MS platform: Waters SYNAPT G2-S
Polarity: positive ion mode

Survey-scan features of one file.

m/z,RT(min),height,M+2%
182.963,0.46,4.4e5,-
184.961,0.46,1.2e5,-
198.940,0.46,7.0e4,-
110.009,0.46,6.5e4,-
129.015,0.46,6.4e4,14
223.989,0.46,4.8e4,-
268.948,0.46,1.5e4,-
309.166,0.48,2.4e4,-
347.122,0.49,9.3e3,-
162.113,0.53,9.5e4,-
143.082,0.55,1.5e5,-
381.079,0.55,8.8e4,8
203.151,0.55,2.4e4,-
705.185,0.55,1.3e4,-
141.066,0.55,1.1e4,-
225.124,0.55,7.9e3,-
144.103,0.57,3.1e6,-
365.106,0.57,4.2e4,-
543.132,0.57,2.4e4,11
140.071,0.57,1.7e4,-
198.087,0.57,1.6e4,-
527.158,0.57,1.0e4,-
189.124,0.57,9.8e3,-
127.051,0.59,2.3e4,-
259.093,0.59,1.8e4,-
212.103,0.61,4.0e4,2
353.113,0.61,1.8e4,-
123.056,0.61,1.1e4,-
287.136,0.61,9.4e3,-
124.087,0.61,8.8e3,-
160.134,0.63,4.2e4,-
211.069,0.63,2.8e4,-
130.050,0.63,2.7e4,-
173.092,0.63,1.5e4,-
114.055,0.63,1.4e4,-
174.088,0.63,1.3e4,-
189.087,0.63,1.3e4,-
136.062,0.64,1.6e4,-
152.057,0.64,8.2e3,-
215.016,0.66,7.9e4,-
